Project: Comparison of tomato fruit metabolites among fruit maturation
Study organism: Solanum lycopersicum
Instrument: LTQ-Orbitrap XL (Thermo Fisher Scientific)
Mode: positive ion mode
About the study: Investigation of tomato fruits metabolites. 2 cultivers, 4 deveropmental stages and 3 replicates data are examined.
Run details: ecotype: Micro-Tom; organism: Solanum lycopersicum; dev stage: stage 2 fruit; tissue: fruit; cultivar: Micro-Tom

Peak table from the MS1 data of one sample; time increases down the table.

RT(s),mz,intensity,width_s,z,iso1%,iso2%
926,223.118,5.7e4,15,-,-,-
926,414.045,5.2e4,15,-,-,-
926,376.233,4.7e4,421,-,-,-
926,378.044,4.6e4,26,-,-,-
926,200.044,4.6e4,26,-,-,-
926,151.039,4.3e4,28,-,-,-
927,245.092,8.8e4,16,-,-,-
929,327.459,4.0e4,9,-,-,-
930,627.156,1.3e5,11,1,29,-
930,630.277,9.5e4,11,1,36,-
930,482.260,4.4e4,11,-,-,-
932,443.185,4.2e4,10,-,-,-
932,435.128,3.9e4,19,-,-,-
934,207.138,6.5e4,13,-,-,-
934,153.127,4.4e4,18,-,-,-
935,730.292,6.7e4,13,-,-,-
935,760.302,6.5e4,10,1,30,-
937,163.133,1.2e5,56,-,-,-
937,237.087,9.4e4,28,-,-,-
937,265.023,5.1e4,31,-,-,-
937,279.988,4.3e4,15,-,-,-
937,192.066,4.0e4,28,-,-,-
937,210.076,3.8e4,31,-,-,-
938,204.087,2.0e5,13,-,-,-
938,166.086,1.7e5,30,-,-,-
938,248.113,1.1e5,13,-,-,-
938,414.233,1.0e5,11,-,-,-
938,104.071,9.3e4,11,-,-,-
938,385.092,6.3e4,11,-,-,-
938,128.042,5.0e4,33,-,-,-
938,338.196,4.9e4,11,-,-,-
938,280.995,4.6e4,31,-,-,-
938,236.092,4.6e4,30,-,-,-
940,102.055,1.3e5,68,-,-,-
940,146.081,9.6e4,30,-,-,-
940,320.186,9.6e4,11,-,-,-
940,238.071,6.4e4,13,-,-,-
940,251.034,5.9e4,30,-,-,-
940,130.526,5.6e4,30,-,-,-
940,109.028,5.2e4,29,-,-,-
940,115.039,4.4e4,33,-,-,-
940,199.142,4.2e4,8,-,-,-
942,185.117,6.0e4,13,-,-,-
942,520.333,5.8e4,12,-,-,-
942,422.202,5.2e4,13,-,-,-
942,347.170,5.0e4,12,-,-,-
942,329.159,4.2e4,15,-,-,-
943,364.197,1.2e5,13,1,18,-
943,598.270,1.0e5,12,1,25,-
943,466.192,4.7e4,12,-,-,-
943,167.107,4.6e4,22,-,-,-
945,533.259,3.0e5,10,1,25,-
945,399.140,1.4e5,13,1,18,-
947,371.206,1.0e5,12,1,26,-
947,754.341,4.7e4,10,-,-,-
947,199.145,4.3e4,15,-,-,-
949,122.027,1.6e5,13,-,-,-
949,153.018,1.1e5,12,-,-,-
949,423.212,6.8e4,12,-,-,-
953,464.249,3.9e4,14,-,-,-
955,452.249,4.6e4,12,-,-,-
955,495.234,4.5e4,12,-,-,-
957,424.218,1.4e5,12,1,21,-
957,245.138,1.1e5,14,-,-,-
957,642.277,7.5e4,11,1,41,-
957,458.275,4.6e4,22,-,-,-
957,407.191,3.9e4,12,-,-,-
959,261.171,8.3e4,14,-,-,-
959,540.244,8.2e4,11,1,34,-
959,219.102,5.8e4,11,-,-,-
959,694.234,4.6e4,11,-,-,-
959,523.217,4.3e4,11,-,-,-
960,679.187,1.8e5,11,1,34,-
960,492.186,9.5e4,11,1,20,-
962,434.202,9.9e4,13,1,23,-
962,312.123,6.5e4,13,-,-,-
962,420.259,4.1e4,315,-,-,-
964,596.291,9.1e4,20,1,38,-
964,319.139,5.7e4,13,-,-,-
964,348.274,5.0e4,10,-,-,-
964,201.112,4.9e4,20,-,-,-
966,451.117,1.6e5,11,1,20,-
966,413.217,1.2e5,13,1,20,-
966,380.191,9.2e4,13,-,-,-
966,430.243,7.8e4,13,-,-,-
966,251.164,5.9e4,13,-,-,-
968,470.223,4.0e4,20,-,-,-
970,235.176,5.3e4,18,-,-,-
970,841.240,5.2e4,20,1,54,-
972,265.023,5.4e4,12,-,-,-
974,198.097,2.1e5,10,-,-,-
974,180.087,1.9e5,10,-,-,-
974,204.087,1.4e5,12,-,-,-
974,506.223,1.0e5,32,1,25,-
974,248.113,9.5e4,10,-,-,-
974,237.087,8.9e4,12,-,-,-
974,104.071,7.5e4,10,-,-,-
974,385.092,5.9e4,14,-,-,-
974,240.159,5.2e4,20,-,-,-
974,238.071,4.7e4,14,-,-,-
